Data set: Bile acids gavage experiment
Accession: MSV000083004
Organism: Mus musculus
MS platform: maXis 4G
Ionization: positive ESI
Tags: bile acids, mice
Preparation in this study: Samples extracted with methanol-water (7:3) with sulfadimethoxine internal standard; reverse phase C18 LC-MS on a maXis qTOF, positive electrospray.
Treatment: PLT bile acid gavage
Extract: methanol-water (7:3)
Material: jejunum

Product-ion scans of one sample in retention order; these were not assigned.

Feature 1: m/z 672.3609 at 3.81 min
mz:110.0773 int:109
mz:120.0848 int:104
mz:169.1011 int:99
mz:173.1290 int:86
mz:185.1323 int:97
mz:185.1662 int:1000
mz:187.0696 int:114
mz:187.1104 int:114
mz:189.0861 int:92
mz:201.0899 int:86
mz:201.1258 int:87
mz:211.1431 int:122
mz:213.1607 int:838
mz:215.1390 int:96
mz:221.0932 int:99
mz:227.1055 int:267
mz:229.1553 int:130
mz:245.1828 int:90
mz:247.1113 int:166
mz:256.1643 int:128
mz:258.1094 int:182
mz:300.1546 int:91
mz:302.1522 int:122
mz:343.2001 int:103
mz:371.1889 int:112
mz:415.1992 int:86
mz:459.2401 int:99
mz:461.2206 int:103
mz:513.2889 int:194
mz:529.2726 int:88
mz:565.7947 int:447
mz:566.3018 int:288
mz:566.8024 int:266
mz:567.3005 int:146
mz:599.3054 int:85
mz:670.3583 int:111

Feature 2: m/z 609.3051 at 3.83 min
mz:84.0869 int:95
mz:120.0864 int:196
mz:129.1060 int:137
mz:156.0800 int:201
mz:166.0870 int:88
mz:173.0939 int:104
mz:177.1048 int:325
mz:199.1785 int:93
mz:201.1252 int:192
mz:205.0965 int:370
mz:214.1255 int:119
mz:215.1409 int:266
mz:229.1546 int:648
mz:237.1365 int:109
mz:242.1497 int:176
mz:243.1301 int:180
mz:255.1499 int:121
mz:257.1614 int:169
mz:262.1169 int:354
mz:279.1437 int:107
mz:285.1059 int:88
mz:285.1543 int:1000
mz:286.1402 int:91
mz:286.1580 int:122
mz:293.1117 int:142
mz:301.0688 int:126
mz:328.1629 int:94
mz:328.2133 int:88
mz:342.2028 int:91
mz:381.1894 int:165
mz:384.2223 int:674
mz:438.2116 int:115
mz:442.2646 int:174
mz:466.2005 int:123
mz:496.2877 int:174
mz:609.3142 int:97

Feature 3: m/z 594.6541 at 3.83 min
mz:102.0594 int:136
mz:110.0769 int:157
mz:120.0855 int:91
mz:129.1065 int:777
mz:130.0716 int:84
mz:130.1057 int:126
mz:147.1148 int:213
mz:157.1364 int:161
mz:159.0924 int:326
mz:166.0617 int:237
mz:185.1271 int:186
mz:186.1258 int:97
mz:187.1080 int:141
mz:187.1441 int:98
mz:204.1341 int:410
mz:209.1405 int:404
mz:215.1419 int:117
mz:220.1077 int:280
mz:223.1551 int:108
mz:235.1136 int:81
mz:237.1344 int:1000
mz:238.1426 int:101
mz:240.1324 int:156
mz:242.1512 int:430
mz:251.1486 int:167
mz:312.1602 int:96
mz:327.2353 int:152
mz:330.1631 int:75
mz:350.2173 int:328
mz:355.2291 int:144
mz:390.2112 int:366
mz:421.7387 int:119
mz:451.2661 int:79
mz:483.2460 int:102
mz:560.3143 int:88
mz:566.2867 int:103

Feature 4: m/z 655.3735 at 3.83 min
mz:86.1011 int:62
mz:129.1017 int:75
mz:130.0542 int:178
mz:147.0788 int:837
mz:148.0812 int:85
mz:157.1379 int:53
mz:173.1333 int:86
mz:184.1120 int:55
mz:199.1806 int:53
mz:201.1232 int:175
mz:212.1040 int:354
mz:213.1046 int:59
mz:215.1416 int:72
mz:228.1363 int:54
mz:243.1294 int:69
mz:260.1595 int:341
mz:286.1713 int:52
mz:296.1944 int:249
mz:297.1905 int:101
mz:314.2089 int:115
mz:325.1888 int:207
mz:327.1980 int:69
mz:385.2433 int:62
mz:454.2326 int:179
mz:455.2330 int:108
mz:471.2552 int:1000
mz:472.2585 int:373
mz:473.2626 int:62
mz:495.2932 int:88
mz:513.2962 int:202
mz:542.2856 int:57
mz:557.3050 int:54
mz:582.3329 int:77
mz:584.3387 int:284
mz:585.3425 int:88
mz:627.3474 int:86

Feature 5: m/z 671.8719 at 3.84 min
mz:110.0711 int:295
mz:120.0869 int:321
mz:136.0792 int:276
mz:147.0773 int:319
mz:185.1691 int:1000
mz:187.0815 int:232
mz:189.0890 int:226
mz:201.1256 int:392
mz:203.1005 int:274
mz:213.1618 int:918
mz:215.1374 int:474
mz:227.1062 int:729
mz:229.1546 int:771
mz:263.1366 int:276
mz:279.1290 int:254
mz:312.1880 int:266
mz:316.1568 int:327
mz:328.1760 int:246
mz:343.2051 int:608
mz:344.2006 int:362
mz:347.1819 int:226
mz:375.1672 int:252
mz:386.1631 int:224
mz:412.2587 int:293
mz:430.2358 int:222
mz:454.2286 int:262
mz:477.2375 int:236
mz:513.2928 int:417
mz:529.2723 int:234
mz:539.2986 int:297
mz:565.7994 int:855
mz:566.3052 int:457
mz:577.7969 int:230
mz:655.3545 int:224
mz:669.3870 int:542
mz:670.3277 int:279

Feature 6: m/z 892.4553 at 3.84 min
mz:159.0965 int:117
mz:199.1460 int:77
mz:204.0873 int:64
mz:204.1321 int:47
mz:209.1434 int:64
mz:212.1010 int:81
mz:217.1352 int:49
mz:220.1127 int:76
mz:237.1360 int:213
mz:248.1257 int:112
mz:256.1362 int:49
mz:263.1352 int:58
mz:284.1454 int:156
mz:350.2139 int:131
mz:367.1879 int:48
mz:371.1577 int:73
mz:385.1835 int:86
mz:387.1764 int:59
mz:390.2124 int:151
mz:434.2033 int:73
mz:459.2544 int:75
mz:475.1638 int:52
mz:513.2424 int:71
mz:513.2979 int:84
mz:522.2749 int:50
mz:531.2546 int:1000
mz:532.2559 int:264
mz:533.2647 int:52
mz:611.8052 int:53
mz:647.3415 int:48
mz:694.3185 int:239
mz:695.3348 int:60
mz:746.3828 int:86
mz:747.3970 int:60
mz:888.4817 int:45
mz:892.4579 int:398

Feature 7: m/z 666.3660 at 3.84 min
mz:86.1006 int:260
mz:130.0556 int:131
mz:147.0784 int:926
mz:159.0961 int:118
mz:173.1281 int:335
mz:187.0712 int:127
mz:187.1443 int:130
mz:201.1258 int:589
mz:212.1042 int:149
mz:215.1384 int:193
mz:243.1303 int:139
mz:260.1602 int:442
mz:279.1361 int:125
mz:296.1966 int:806
mz:313.1852 int:117
mz:314.2086 int:377
mz:343.2008 int:306
mz:344.1971 int:115
mz:385.2409 int:589
mz:386.2448 int:184
mz:396.1824 int:126
mz:402.2673 int:133
mz:442.2646 int:190
mz:471.2550 int:1000
mz:472.2589 int:186
mz:493.2320 int:618
mz:494.2368 int:156
mz:495.2886 int:122
mz:496.2896 int:109
mz:513.2991 int:351
mz:570.3145 int:108
mz:584.3436 int:168
mz:606.3237 int:117
mz:622.0259 int:131
mz:664.3788 int:122
mz:666.3588 int:481

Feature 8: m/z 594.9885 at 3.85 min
mz:84.0881 int:99
mz:86.1028 int:89
mz:110.0752 int:188
mz:120.0860 int:84
mz:129.1049 int:567
mz:130.0678 int:70
mz:147.1155 int:113
mz:155.1205 int:84
mz:157.1361 int:109
mz:159.0938 int:344
mz:166.0635 int:469
mz:185.1280 int:89
mz:187.1095 int:64
mz:201.1223 int:58
mz:204.1343 int:346
mz:209.1398 int:220
mz:220.1088 int:314
mz:221.1091 int:58
mz:223.1561 int:59
mz:237.1339 int:1000
mz:238.1385 int:167
mz:240.1342 int:120
mz:242.1491 int:205
mz:244.1660 int:56
mz:251.1494 int:84
mz:263.1410 int:68
mz:327.2385 int:109
mz:350.2166 int:268
mz:351.2135 int:86
mz:390.2111 int:311
mz:391.2153 int:64
mz:483.2568 int:61
mz:538.2617 int:60
mz:560.3191 int:101
mz:566.2905 int:103
mz:594.9894 int:128

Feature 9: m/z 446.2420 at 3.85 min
mz:84.0867 int:150
mz:86.0999 int:110
mz:110.0750 int:159
mz:129.1043 int:419
mz:130.0713 int:98
mz:130.0898 int:166
mz:143.1197 int:170
mz:147.1150 int:209
mz:155.1193 int:116
mz:159.0934 int:667
mz:160.0976 int:92
mz:166.0632 int:332
mz:170.0635 int:95
mz:171.1162 int:82
mz:186.0878 int:77
mz:186.1248 int:85
mz:187.0920 int:108
mz:201.1239 int:116
mz:204.1360 int:889
mz:209.1419 int:212
mz:220.1088 int:277
mz:223.1561 int:140
mz:237.1350 int:1000
mz:238.1402 int:145
mz:240.1363 int:132
mz:244.1101 int:73
mz:251.1485 int:162
mz:258.1476 int:103
mz:263.1345 int:163
mz:272.1771 int:74
mz:330.1582 int:75
mz:345.1897 int:158
mz:350.2172 int:309
mz:373.1838 int:126
mz:390.2104 int:595
mz:391.2127 int:145

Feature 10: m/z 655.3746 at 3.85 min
mz:86.1024 int:179
mz:130.0539 int:138
mz:147.0793 int:727
mz:148.0854 int:61
mz:173.1295 int:82
mz:183.1132 int:84
mz:184.1086 int:62
mz:201.1232 int:164
mz:202.1293 int:57
mz:212.1049 int:242
mz:228.1371 int:104
mz:229.1184 int:64
mz:242.1492 int:89
mz:260.1594 int:352
mz:261.1634 int:71
mz:263.1367 int:70
mz:296.1929 int:212
mz:297.1918 int:129
mz:312.1552 int:66
mz:314.2087 int:70
mz:325.1833 int:187
mz:343.1975 int:81
mz:385.2413 int:213
mz:414.2008 int:57
mz:442.2043 int:56
mz:454.2235 int:171
mz:455.2353 int:71
mz:471.2539 int:1000
mz:472.2515 int:188
mz:496.2762 int:55
mz:513.2929 int:87
mz:526.2924 int:105
mz:584.3425 int:230
mz:585.3245 int:61
mz:627.3369 int:105
mz:655.3688 int:64

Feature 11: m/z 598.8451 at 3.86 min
mz:86.1023 int:93
mz:110.0717 int:44
mz:129.1055 int:101
mz:130.0933 int:51
mz:143.1228 int:72
mz:157.1348 int:583
mz:166.0643 int:51
mz:185.1299 int:386
mz:186.1297 int:90
mz:187.0752 int:56
mz:187.1044 int:50
mz:201.1230 int:62
mz:204.1351 int:77
mz:215.1382 int:44
mz:229.1171 int:86
mz:229.1538 int:62
mz:237.1368 int:180
mz:238.1464 int:53
mz:242.1506 int:1000
mz:243.1491 int:113
mz:244.0998 int:49
mz:258.1440 int:70
mz:263.1331 int:45
mz:275.1736 int:94
mz:300.1530 int:77
mz:310.2150 int:47
mz:312.1916 int:64
mz:327.1267 int:63
mz:327.2364 int:386
mz:328.2390 int:73
mz:342.1270 int:71
mz:345.1342 int:45
mz:355.2330 int:262
mz:371.1898 int:89
mz:422.2287 int:49
mz:455.2111 int:160

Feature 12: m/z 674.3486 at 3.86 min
mz:147.0813 int:73
mz:157.1333 int:58
mz:159.0987 int:58
mz:173.1289 int:64
mz:185.1341 int:61
mz:185.1653 int:90
mz:187.1088 int:181
mz:201.1263 int:110
mz:203.1030 int:59
mz:215.1403 int:91
mz:228.1328 int:107
mz:229.1319 int:82
mz:229.1564 int:126
mz:230.1576 int:59
mz:244.1313 int:115
mz:263.1050 int:57
mz:263.1393 int:1000
mz:264.1412 int:72
mz:274.1354 int:62
mz:283.1267 int:65
mz:284.1863 int:59
mz:298.1732 int:66
mz:299.1714 int:252
mz:334.1775 int:103
mz:341.2098 int:188
mz:342.2195 int:81
mz:355.2215 int:59
mz:384.2623 int:223
mz:391.1939 int:62
mz:412.2556 int:576
mz:413.2539 int:90
mz:415.2222 int:80
mz:429.1952 int:70
mz:432.1929 int:56
mz:490.2680 int:128
mz:672.4349 int:78

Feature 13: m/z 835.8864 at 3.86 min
mz:218.1510 int:174
mz:219.1503 int:80
mz:277.1536 int:86
mz:280.1327 int:89
mz:327.2369 int:71
mz:338.1415 int:76
mz:340.1844 int:179
mz:350.1394 int:78
mz:389.2103 int:317
mz:476.1516 int:76
mz:520.2516 int:121
mz:521.2577 int:1000
mz:522.1799 int:215
mz:522.2584 int:249
mz:540.3065 int:113
mz:607.2851 int:110
mz:608.2878 int:74
mz:617.2368 int:141
mz:617.2735 int:82
mz:621.2496 int:71
mz:622.3105 int:216
mz:633.3445 int:142
mz:635.2663 int:147
mz:636.2607 int:122
mz:647.1247 int:76
mz:653.3844 int:268
mz:654.3790 int:107
mz:690.3684 int:106
mz:722.2892 int:139
mz:791.3914 int:92
mz:792.4136 int:109
mz:803.4415 int:73
mz:832.4102 int:87
mz:833.3641 int:114
mz:833.4365 int:130
mz:835.8887 int:152

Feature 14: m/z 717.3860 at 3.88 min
mz:86.1008 int:185
mz:101.0769 int:365
mz:129.1077 int:135
mz:159.0954 int:257
mz:169.1367 int:154
mz:171.1150 int:228
mz:177.0500 int:130
mz:185.0942 int:191
mz:187.1064 int:144
mz:197.1321 int:350
mz:215.1400 int:664
mz:217.1378 int:133
mz:229.1185 int:129
mz:229.1562 int:329
mz:230.1162 int:157
mz:243.1405 int:136
mz:245.1265 int:189
mz:248.1353 int:143
mz:256.1707 int:124
mz:272.1219 int:135
mz:272.1571 int:973
mz:273.1663 int:143
mz:298.1430 int:126
mz:299.1731 int:1000
mz:300.1653 int:149
mz:301.1527 int:142
mz:344.1481 int:461
mz:345.1517 int:156
mz:359.1508 int:149
mz:415.1868 int:262
mz:416.1879 int:178
mz:418.2437 int:124
mz:419.2246 int:279
mz:446.2424 int:292
mz:472.2753 int:146
mz:486.2166 int:357

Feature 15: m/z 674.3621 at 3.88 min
mz:86.1014 int:60
mz:129.0762 int:71
mz:129.1045 int:87
mz:173.1296 int:86
mz:185.1282 int:64
mz:185.1679 int:65
mz:187.1141 int:79
mz:187.1428 int:60
mz:213.1598 int:142
mz:215.1351 int:77
mz:228.1333 int:96
mz:229.1517 int:139
mz:237.1266 int:54
mz:243.1363 int:66
mz:244.1739 int:62
mz:263.1376 int:1000
mz:264.1413 int:188
mz:269.1901 int:56
mz:299.1724 int:160
mz:300.1566 int:60
mz:313.1876 int:307
mz:334.1741 int:135
mz:341.2163 int:222
mz:384.2591 int:400
mz:385.2539 int:62
mz:412.1927 int:58
mz:412.2542 int:858
mz:413.2613 int:278
mz:415.2095 int:59
mz:429.1968 int:79
mz:490.2529 int:79
mz:491.2680 int:100
mz:592.3189 int:54
mz:615.3198 int:57
mz:671.3013 int:61
mz:672.2980 int:78

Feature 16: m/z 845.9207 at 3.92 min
mz:101.0790 int:32
mz:104.0542 int:31
mz:132.1033 int:38
mz:136.0798 int:35
mz:186.1712 int:33
mz:201.1206 int:37
mz:204.0835 int:71
mz:213.1248 int:31
mz:217.1585 int:35
mz:230.0828 int:31
mz:244.1285 int:1000
mz:245.1328 int:186
mz:249.1187 int:32
mz:261.1481 int:37
mz:325.1246 int:34
mz:347.1555 int:32
mz:355.2446 int:30
mz:357.2184 int:46
mz:360.2377 int:38
mz:461.2393 int:40
mz:470.2983 int:44
mz:507.1927 int:31
mz:513.2666 int:31
mz:514.1166 int:30
mz:541.3058 int:34
mz:556.2950 int:56
mz:640.0048 int:36
mz:654.6463 int:34
mz:681.2894 int:32
mz:700.2287 int:32
mz:700.3644 int:40
mz:788.4299 int:32
mz:808.0392 int:32
mz:842.4667 int:42
mz:843.4813 int:49
mz:844.3088 int:37

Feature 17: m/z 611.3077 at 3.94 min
mz:86.1013 int:241
mz:104.0594 int:78
mz:120.0856 int:126
mz:127.0906 int:92
mz:129.1039 int:398
mz:130.0857 int:76
mz:136.0799 int:255
mz:143.1201 int:81
mz:147.0786 int:74
mz:147.1154 int:118
mz:155.0847 int:110
mz:159.0907 int:126
mz:173.1282 int:1000
mz:183.1494 int:71
mz:187.1459 int:150
mz:197.1286 int:99
mz:199.1771 int:170
mz:201.1216 int:368
mz:202.1248 int:84
mz:212.1036 int:107
mz:215.1439 int:120
mz:219.0802 int:73
mz:223.1127 int:81
mz:227.1761 int:94
mz:229.1572 int:96
mz:235.1037 int:74
mz:244.1668 int:138
mz:245.1293 int:82
mz:260.1951 int:115
mz:263.1417 int:84
mz:313.1827 int:79
mz:320.1629 int:73
mz:433.1705 int:84
mz:506.1865 int:84
mz:570.2453 int:81
mz:609.3239 int:117

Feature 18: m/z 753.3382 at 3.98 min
mz:86.1016 int:121
mz:147.0801 int:82
mz:182.0842 int:106
mz:201.1188 int:104
mz:203.1072 int:93
mz:215.1388 int:334
mz:235.1196 int:119
mz:237.1326 int:109
mz:246.1277 int:91
mz:253.1615 int:91
mz:279.1346 int:1000
mz:280.1341 int:418
mz:343.1627 int:95
mz:381.1479 int:105
mz:394.1613 int:197
mz:395.1668 int:114
mz:396.1488 int:87
mz:415.1583 int:116
mz:416.1459 int:91
mz:442.2112 int:87
mz:458.1943 int:80
mz:468.1760 int:97
mz:471.2558 int:95
mz:486.1766 int:99
mz:493.2953 int:88
mz:525.2972 int:82
mz:526.3208 int:131
mz:527.3309 int:104
mz:591.2813 int:123
mz:602.2388 int:83
mz:666.2877 int:79
mz:686.3141 int:80
mz:735.3156 int:97
mz:739.6368 int:89
mz:751.3595 int:89
mz:753.3298 int:161

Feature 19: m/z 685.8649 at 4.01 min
mz:86.1000 int:322
mz:136.0786 int:126
mz:142.1254 int:122
mz:169.1351 int:117
mz:173.1287 int:112
mz:187.1463 int:730
mz:189.1256 int:362
mz:197.1296 int:325
mz:199.1777 int:199
mz:201.1192 int:142
mz:215.1404 int:783
mz:227.1666 int:116
mz:229.1489 int:189
mz:235.1066 int:113
mz:237.1354 int:139
mz:249.1599 int:122
mz:254.1495 int:149
mz:272.1593 int:225
mz:277.1515 int:191
mz:310.2109 int:1000
mz:328.2193 int:202
mz:343.1948 int:463
mz:350.2208 int:130
mz:393.1776 int:145
mz:444.2448 int:146
mz:463.2904 int:118
mz:581.2997 int:188
mz:582.3063 int:147
mz:583.2667 int:149
mz:592.3088 int:153
mz:606.3177 int:146
mz:641.3419 int:128
mz:641.8666 int:147
mz:652.3314 int:321
mz:684.3270 int:112
mz:685.8679 int:268

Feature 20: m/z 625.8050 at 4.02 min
mz:86.1029 int:266
mz:130.0553 int:122
mz:158.0476 int:231
mz:159.1082 int:122
mz:182.0833 int:121
mz:185.1664 int:271
mz:186.1306 int:124
mz:187.1081 int:129
mz:197.1265 int:244
mz:199.1832 int:170
mz:201.1216 int:306
mz:203.0672 int:292
mz:213.1590 int:155
mz:215.1399 int:164
mz:229.1550 int:607
mz:231.0630 int:125
mz:233.1453 int:165
mz:243.1352 int:155
mz:246.1245 int:168
mz:256.1650 int:421
mz:258.1432 int:125
mz:263.1411 int:138
mz:273.0714 int:332
mz:274.1192 int:197
mz:300.1564 int:137
mz:341.2133 int:130
mz:344.1448 int:192
mz:355.2336 int:161
mz:369.1207 int:164
mz:388.0947 int:393
mz:473.1896 int:123
mz:487.2622 int:130
mz:501.1784 int:130
mz:622.0250 int:460
mz:623.0327 int:1000
mz:624.0414 int:142

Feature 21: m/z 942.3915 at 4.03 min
mz:147.1153 int:88
mz:204.0864 int:108
mz:231.0621 int:65
mz:273.0711 int:102
mz:352.0999 int:62
mz:360.1906 int:62
mz:369.1229 int:146
mz:388.0997 int:237
mz:473.1875 int:123
mz:474.1908 int:72
mz:501.1821 int:361
mz:502.1855 int:164
mz:557.2035 int:90
mz:572.2186 int:562
mz:573.2310 int:77
mz:643.2566 int:621
mz:644.2091 int:83
mz:644.2562 int:209
mz:701.2482 int:103
mz:756.2705 int:62
mz:756.3447 int:361
mz:757.3373 int:119
mz:758.3354 int:140
mz:772.1796 int:52
mz:810.3243 int:65
mz:815.2611 int:59
mz:815.3066 int:89
mz:855.4150 int:262
mz:864.4048 int:49
mz:890.9225 int:51
mz:929.4789 int:49
mz:930.3213 int:117
mz:931.3353 int:84
mz:934.3072 int:66
mz:940.5677 int:59
mz:942.4031 int:1000

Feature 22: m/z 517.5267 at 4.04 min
mz:86.1025 int:232
mz:110.0770 int:127
mz:120.0858 int:89
mz:129.1052 int:209
mz:136.0753 int:138
mz:143.1212 int:354
mz:159.0962 int:323
mz:166.0613 int:98
mz:169.1360 int:114
mz:170.0562 int:95
mz:171.1160 int:720
mz:172.1172 int:98
mz:185.1331 int:93
mz:187.1454 int:308
mz:197.1286 int:136
mz:201.1266 int:101
mz:215.1400 int:942
mz:233.1495 int:1000
mz:234.1526 int:248
mz:237.1358 int:291
mz:244.1201 int:98
mz:258.1351 int:92
mz:272.1643 int:146
mz:284.1961 int:628
mz:285.1956 int:104
mz:328.2223 int:398
mz:329.2203 int:124
mz:339.2402 int:90
mz:346.2287 int:169
mz:350.2146 int:140
mz:367.2380 int:90
mz:385.2431 int:325
mz:386.2406 int:98
mz:488.2744 int:100
mz:498.3351 int:169
mz:499.3327 int:127

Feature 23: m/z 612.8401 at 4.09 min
mz:84.0883 int:78
mz:86.1022 int:208
mz:132.1050 int:82
mz:143.1224 int:145
mz:157.1295 int:107
mz:159.0875 int:112
mz:162.0563 int:98
mz:171.1165 int:79
mz:173.1310 int:102
mz:185.1661 int:93
mz:187.1173 int:79
mz:199.1814 int:94
mz:201.1262 int:150
mz:213.1616 int:77
mz:217.1011 int:85
mz:229.1154 int:108
mz:229.1551 int:1000
mz:230.1500 int:108
mz:231.0951 int:83
mz:237.1204 int:101
mz:240.1233 int:80
mz:245.1248 int:89
mz:263.1354 int:87
mz:266.1539 int:77
mz:270.1792 int:485
mz:284.2068 int:82
mz:342.2475 int:134
mz:355.2697 int:96
mz:372.1714 int:80
mz:383.2584 int:95
mz:428.2571 int:78
mz:527.2878 int:78
mz:570.2375 int:229
mz:571.2465 int:82
mz:572.5648 int:87
mz:588.2481 int:142

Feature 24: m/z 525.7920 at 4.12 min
mz:84.0889 int:108
mz:86.1019 int:109
mz:102.0598 int:100
mz:113.0805 int:75
mz:118.0907 int:196
mz:120.0849 int:98
mz:129.1040 int:113
mz:131.0843 int:115
mz:156.0779 int:88
mz:159.0783 int:401
mz:159.1119 int:184
mz:173.1308 int:100
mz:174.1302 int:57
mz:175.1247 int:60
mz:187.1086 int:104
mz:197.1291 int:62
mz:201.1230 int:110
mz:205.1191 int:1000
mz:206.1210 int:196
mz:211.1430 int:54
mz:215.1375 int:66
mz:226.1224 int:60
mz:229.1187 int:79
mz:244.1292 int:187
mz:245.1279 int:55
mz:249.1194 int:54
mz:254.1487 int:115
mz:258.1364 int:65
mz:261.1618 int:135
mz:272.1653 int:61
mz:276.1567 int:61
mz:303.1691 int:79
mz:316.1438 int:63
mz:387.1866 int:68
mz:417.2487 int:56
mz:504.2803 int:76

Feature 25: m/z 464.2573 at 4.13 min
mz:84.0498 int:415
mz:86.1017 int:400
mz:101.0779 int:350
mz:120.0858 int:1000
mz:129.1047 int:355
mz:133.0414 int:400
mz:136.0775 int:345
mz:148.0094 int:400
mz:152.0383 int:360
mz:155.0833 int:595
mz:157.1368 int:320
mz:169.1350 int:515
mz:175.0919 int:350
mz:175.1194 int:440
mz:177.0605 int:340
mz:187.1078 int:475
mz:188.0744 int:395
mz:195.0901 int:310
mz:196.8814 int:340
mz:202.1067 int:385
mz:205.0964 int:590
mz:207.1179 int:355
mz:249.1281 int:360
mz:261.0732 int:320
mz:266.1121 int:345
mz:268.1422 int:410
mz:293.8633 int:335
mz:308.1948 int:325
mz:350.1267 int:485
mz:367.2334 int:460
mz:383.1458 int:335
mz:410.8374 int:345
mz:435.1192 int:375
mz:445.2103 int:340
mz:447.1996 int:375
mz:462.2657 int:505

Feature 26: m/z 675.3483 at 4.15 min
mz:86.1038 int:48
mz:120.0846 int:30
mz:129.1059 int:38
mz:136.0770 int:30
mz:155.0832 int:32
mz:171.1128 int:36
mz:172.1547 int:27
mz:187.0747 int:54
mz:187.1058 int:34
mz:187.1474 int:48
mz:197.1277 int:70
mz:199.1328 int:43
mz:201.1166 int:41
mz:212.1445 int:29
mz:213.1608 int:29
mz:215.0993 int:45
mz:215.1383 int:124
mz:227.1734 int:30
mz:228.1127 int:28
mz:229.1176 int:38
mz:243.1327 int:37
mz:273.0780 int:38
mz:302.1470 int:155
mz:310.2095 int:61
mz:314.1723 int:74
mz:320.1616 int:29
mz:451.1996 int:1000
mz:452.2108 int:159
mz:528.3054 int:31
mz:529.3231 int:32
mz:607.7688 int:27
mz:656.3488 int:29
mz:657.3521 int:29
mz:667.3005 int:30
mz:673.3088 int:29
mz:675.3440 int:45

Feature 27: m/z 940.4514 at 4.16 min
mz:99.0470 int:560
mz:147.0751 int:552
mz:163.0435 int:427
mz:186.0748 int:490
mz:204.0872 int:797
mz:279.1561 int:455
mz:321.0929 int:839
mz:374.0840 int:469
mz:425.1829 int:420
mz:444.2208 int:860
mz:463.2928 int:476
mz:469.1956 int:503
mz:480.2736 int:678
mz:510.2368 int:427
mz:518.2449 int:518
mz:570.2288 int:420
mz:613.7084 int:461
mz:657.3885 int:448
mz:685.2989 int:581
mz:709.4023 int:427
mz:726.4070 int:1000
mz:757.5587 int:581
mz:812.2239 int:434
mz:853.8914 int:573
mz:884.3416 int:518
mz:893.8888 int:902
mz:894.3708 int:734
mz:901.8619 int:741
mz:902.3822 int:469
mz:902.8674 int:587
mz:910.3921 int:441
mz:935.8250 int:581
mz:936.5476 int:413
mz:937.3398 int:686
mz:937.4639 int:755
mz:938.4458 int:560

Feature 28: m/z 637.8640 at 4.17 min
mz:86.1033 int:72
mz:120.0835 int:34
mz:136.0801 int:76
mz:171.1508 int:83
mz:185.1644 int:37
mz:199.1460 int:90
mz:199.1818 int:448
mz:200.1863 int:58
mz:201.1255 int:29
mz:213.1577 int:64
mz:227.1756 int:1000
mz:228.1796 int:103
mz:235.1468 int:30
mz:244.1650 int:135
mz:245.1669 int:39
mz:263.1371 int:42
mz:281.2210 int:46
mz:312.2270 int:62
mz:326.2436 int:503
mz:327.2456 int:161
mz:328.2518 int:30
mz:345.2158 int:39
mz:362.2107 int:54
mz:397.3129 int:46
mz:398.3193 int:28
mz:404.2229 int:30
mz:425.3091 int:170
mz:425.7117 int:41
mz:426.2136 int:42
mz:426.3122 int:44
mz:447.2997 int:27
mz:475.2924 int:40
mz:489.3037 int:57
mz:560.3783 int:47
mz:588.3753 int:53
mz:637.8699 int:39

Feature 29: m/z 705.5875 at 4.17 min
mz:86.1054 int:88
mz:104.0586 int:236
mz:120.0882 int:200
mz:129.1046 int:179
mz:141.0688 int:219
mz:159.0809 int:491
mz:175.1151 int:79
mz:177.0503 int:76
mz:187.0738 int:1000
mz:187.1102 int:125
mz:198.0751 int:94
mz:201.1296 int:95
mz:215.1389 int:104
mz:217.0836 int:94
mz:219.0800 int:77
mz:221.1325 int:81
mz:226.1205 int:97
mz:226.1529 int:128
mz:229.1129 int:170
mz:229.1516 int:150
mz:244.1257 int:72
mz:247.0728 int:198
mz:331.1108 int:83
mz:331.1631 int:155
mz:348.1238 int:79
mz:443.2236 int:79
mz:460.2410 int:108
mz:474.2663 int:86
mz:481.2740 int:72
mz:501.2457 int:88
mz:534.1813 int:107
mz:561.2698 int:73
mz:644.0128 int:283
mz:644.8500 int:120
mz:653.2939 int:72
mz:703.3372 int:101

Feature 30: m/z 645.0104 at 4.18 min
mz:85.0896 int:60
mz:86.1005 int:146
mz:126.0255 int:96
mz:129.1035 int:116
mz:132.1044 int:173
mz:136.0836 int:64
mz:145.0623 int:75
mz:147.0821 int:81
mz:155.0891 int:79
mz:156.0785 int:60
mz:171.1215 int:58
mz:186.0896 int:76
mz:187.1465 int:64
mz:190.0529 int:78
mz:203.1426 int:78
mz:213.0843 int:77
mz:213.1637 int:77
mz:215.1338 int:86
mz:227.1754 int:94
mz:232.1388 int:79
mz:233.0774 int:59
mz:272.1607 int:69
mz:287.1462 int:69
mz:337.2559 int:62
mz:357.2129 int:342
mz:358.2082 int:62
mz:554.2432 int:1000
mz:555.2503 int:197
mz:567.2934 int:59
mz:569.2646 int:62
mz:570.2371 int:105
mz:572.2498 int:95
mz:573.2496 int:70
mz:631.3467 int:69
mz:643.3965 int:58
mz:645.0147 int:118

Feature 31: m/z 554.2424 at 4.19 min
mz:86.1019 int:13
mz:102.0577 int:13
mz:110.0755 int:17
mz:120.0825 int:15
mz:129.1066 int:14
mz:136.0785 int:18
mz:148.0111 int:14
mz:158.0923 int:13
mz:173.1295 int:19
mz:175.1241 int:12
mz:181.0904 int:14
mz:183.1516 int:19
mz:195.1178 int:11
mz:197.1269 int:18
mz:199.1101 int:14
mz:211.1430 int:24
mz:217.0778 int:13
mz:217.1331 int:14
mz:227.1779 int:21
mz:229.1526 int:29
mz:337.2502 int:19
mz:364.2336 int:17
mz:462.2495 int:14
mz:476.2045 int:15
mz:494.2190 int:13
mz:500.2095 int:29
mz:501.2043 int:16
mz:518.2253 int:113
mz:519.2220 int:30
mz:534.2084 int:11
mz:536.2314 int:286
mz:537.2415 int:70
mz:538.2266 int:25
mz:538.2733 int:13
mz:552.2271 int:17
mz:554.2446 int:1000

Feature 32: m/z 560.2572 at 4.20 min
mz:102.0614 int:29
mz:110.0777 int:32
mz:120.0832 int:83
mz:121.0842 int:22
mz:129.1057 int:65
mz:130.0639 int:25
mz:136.0750 int:48
mz:145.0627 int:28
mz:147.1127 int:26
mz:148.0086 int:36
mz:157.1329 int:25
mz:159.0915 int:85
mz:174.1342 int:32
mz:183.1542 int:37
mz:185.1682 int:26
mz:187.1513 int:56
mz:201.0782 int:26
mz:210.1365 int:23
mz:213.0857 int:22
mz:221.1420 int:21
mz:281.1841 int:22
mz:337.2471 int:33
mz:348.1974 int:23
mz:355.2566 int:38
mz:395.2061 int:25
mz:506.2155 int:27
mz:515.1945 int:30
mz:519.2215 int:30
mz:522.2368 int:23
mz:524.2744 int:26
mz:536.2185 int:25
mz:540.2299 int:38
mz:552.1949 int:23
mz:554.2443 int:32
mz:558.2458 int:127
mz:560.2603 int:1000

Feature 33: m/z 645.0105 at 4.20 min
mz:101.1144 int:36
mz:132.1054 int:47
mz:155.0837 int:43
mz:156.0814 int:43
mz:159.1194 int:46
mz:174.0977 int:34
mz:183.1496 int:44
mz:186.1285 int:49
mz:187.1094 int:42
mz:199.1772 int:54
mz:200.1403 int:36
mz:203.1382 int:54
mz:215.1365 int:46
mz:218.1545 int:55
mz:225.1242 int:58
mz:226.1167 int:71
mz:228.1220 int:46
mz:229.1148 int:41
mz:243.1147 int:56
mz:305.1215 int:36
mz:337.2525 int:38
mz:357.2103 int:253
mz:358.2300 int:60
mz:415.1920 int:35
mz:462.2648 int:63
mz:480.2802 int:97
mz:529.2429 int:35
mz:542.2803 int:37
mz:554.2444 int:1000
mz:555.2457 int:298
mz:556.2396 int:146
mz:557.2300 int:44
mz:572.2584 int:52
mz:592.2831 int:45
mz:602.3218 int:46
mz:645.0105 int:68

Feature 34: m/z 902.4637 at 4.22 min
mz:226.1203 int:34
mz:266.1755 int:27
mz:345.1506 int:27
mz:355.2139 int:27
mz:357.2130 int:1000
mz:358.2176 int:170
mz:359.2060 int:36
mz:421.2155 int:30
mz:462.2701 int:90
mz:463.1844 int:356
mz:464.1887 int:83
mz:465.1957 int:41
mz:470.2652 int:44
mz:470.2965 int:54
mz:480.2726 int:161
mz:481.2803 int:65
mz:498.2802 int:46
mz:500.2637 int:29
mz:502.2490 int:34
mz:516.3045 int:37
mz:538.2773 int:243
mz:539.2853 int:70
mz:540.2631 int:43
mz:554.2466 int:25
mz:560.2667 int:39
mz:585.3316 int:30
mz:635.2568 int:32
mz:728.7477 int:26
mz:760.3176 int:32
mz:805.9038 int:26
mz:822.6077 int:36
mz:822.8883 int:25
mz:823.4472 int:27
mz:836.8998 int:27
mz:864.4056 int:32
mz:902.4574 int:66

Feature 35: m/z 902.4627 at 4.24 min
mz:204.0840 int:30
mz:226.1185 int:39
mz:260.1674 int:21
mz:261.1640 int:31
mz:325.0804 int:20
mz:355.2675 int:23
mz:357.1637 int:46
mz:357.2133 int:1000
mz:358.2150 int:249
mz:359.2117 int:22
mz:383.2408 int:20
mz:462.2630 int:70
mz:463.1796 int:78
mz:464.1971 int:18
mz:470.2516 int:40
mz:470.3001 int:64
mz:471.3078 int:30
mz:480.2738 int:194
mz:481.2797 int:101
mz:494.2450 int:21
mz:498.2918 int:42
mz:502.2621 int:24
mz:516.2465 int:27
mz:516.3234 int:21
mz:538.2773 int:165
mz:539.2825 int:48
mz:540.2785 int:19
mz:541.2981 int:24
mz:542.3044 int:20
mz:560.2752 int:19
mz:649.3613 int:19
mz:655.3834 int:52
mz:693.3274 int:18
mz:836.9140 int:27
mz:882.3908 int:20
mz:900.2100 int:24

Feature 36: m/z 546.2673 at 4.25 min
mz:126.0255 int:129
mz:129.1042 int:275
mz:148.0054 int:192
mz:155.0846 int:564
mz:156.0824 int:125
mz:158.1031 int:346
mz:161.1347 int:150
mz:171.1144 int:184
mz:183.1547 int:149
mz:203.1207 int:1000
mz:211.1458 int:129
mz:231.1126 int:175
mz:240.1768 int:137
mz:244.1054 int:161
mz:259.0990 int:135
mz:263.1387 int:225
mz:289.1858 int:131
mz:300.1322 int:309
mz:337.2607 int:136
mz:462.2638 int:394
mz:480.2857 int:165
mz:484.2554 int:141
mz:485.2523 int:164
mz:498.2911 int:125
mz:500.2169 int:314
mz:501.2256 int:198
mz:502.2585 int:460
mz:510.2448 int:218
mz:518.2223 int:608
mz:519.2391 int:140
mz:520.2740 int:214
mz:521.2681 int:134
mz:534.1967 int:254
mz:536.2325 int:429
mz:538.2768 int:306
mz:544.3359 int:152

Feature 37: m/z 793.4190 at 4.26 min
mz:110.0777 int:14
mz:126.0232 int:34
mz:147.1003 int:14
mz:161.1336 int:26
mz:173.1364 int:15
mz:185.1305 int:16
mz:217.1205 int:21
mz:279.1357 int:19
mz:288.1231 int:19
mz:319.2383 int:20
mz:337.2613 int:14
mz:355.2588 int:29
mz:356.2616 int:15
mz:432.2062 int:15
mz:462.2663 int:277
mz:463.2728 int:84
mz:464.2658 int:28
mz:478.2591 int:15
mz:480.2774 int:1000
mz:481.2809 int:274
mz:482.2756 int:109
mz:483.2693 int:29
mz:498.2856 int:139
mz:499.2919 int:23
mz:500.2747 int:14
mz:502.2403 int:22
mz:516.2938 int:85
mz:517.3032 int:21
mz:518.2145 int:15
mz:520.2656 int:49
mz:521.2695 int:27
mz:536.2581 int:22
mz:538.2792 int:671
mz:539.2841 int:147
mz:540.2866 int:47
mz:554.2689 int:22

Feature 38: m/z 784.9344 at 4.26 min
mz:126.0234 int:23
mz:148.0049 int:36
mz:162.0556 int:15
mz:173.1288 int:14
mz:202.1185 int:18
mz:220.1030 int:16
mz:227.1431 int:17
mz:247.1135 int:26
mz:247.1555 int:18
mz:279.1304 int:16
mz:337.2553 int:34
mz:338.2494 int:23
mz:353.6802 int:16
mz:355.2583 int:44
mz:356.2632 int:17
mz:462.2668 int:164
mz:463.2733 int:34
mz:480.2757 int:1000
mz:481.2785 int:275
mz:482.2793 int:131
mz:483.2851 int:20
mz:484.2499 int:25
mz:498.2863 int:161
mz:499.2874 int:58
mz:500.2848 int:18
mz:502.2583 int:31
mz:516.2985 int:170
mz:517.2985 int:40
mz:518.2838 int:20
mz:520.2744 int:77
mz:521.2654 int:22
mz:530.7690 int:15
mz:538.2802 int:812
mz:539.2781 int:326
mz:540.2808 int:86
mz:541.2767 int:18

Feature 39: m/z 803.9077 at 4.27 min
mz:86.1012 int:21
mz:126.0283 int:31
mz:161.1375 int:21
mz:208.0693 int:27
mz:319.2358 int:21
mz:337.2470 int:39
mz:355.2647 int:76
mz:356.2679 int:26
mz:368.2265 int:20
mz:462.2625 int:312
mz:463.2643 int:92
mz:478.1411 int:22
mz:480.2768 int:1000
mz:481.2810 int:309
mz:482.2691 int:36
mz:483.2809 int:26
mz:498.2813 int:163
mz:499.2909 int:69
mz:500.2005 int:26
mz:500.2694 int:28
mz:502.2528 int:40
mz:512.2451 int:26
mz:516.3019 int:61
mz:517.2959 int:48
mz:520.2722 int:67
mz:521.2595 int:24
mz:538.2780 int:531
mz:539.2808 int:124
mz:540.2858 int:73
mz:549.7742 int:24
mz:555.2670 int:27
mz:560.2638 int:140
mz:561.2682 int:41
mz:677.3004 int:20
mz:742.3903 int:21
mz:803.9077 int:36

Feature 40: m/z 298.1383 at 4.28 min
mz:86.9905 int:45
mz:91.0591 int:89
mz:93.0745 int:76
mz:95.0910 int:134
mz:130.1007 int:42
mz:133.1100 int:46
mz:143.0802 int:55
mz:144.0972 int:53
mz:145.1012 int:74
mz:147.1231 int:51
mz:148.1265 int:57
mz:159.1204 int:71
mz:160.1217 int:60
mz:163.9718 int:447
mz:175.1505 int:44
mz:181.9810 int:426
mz:182.9889 int:46
mz:185.0152 int:45
mz:185.1355 int:49
mz:197.1304 int:47
mz:199.9908 int:1000
mz:201.1571 int:41
mz:201.9908 int:85
mz:209.1308 int:40
mz:211.1487 int:40
mz:213.1624 int:42
mz:218.0008 int:365
mz:222.9845 int:42
mz:228.0856 int:44
mz:239.1774 int:49
mz:240.9853 int:62
mz:263.1917 int:41
mz:284.0144 int:40
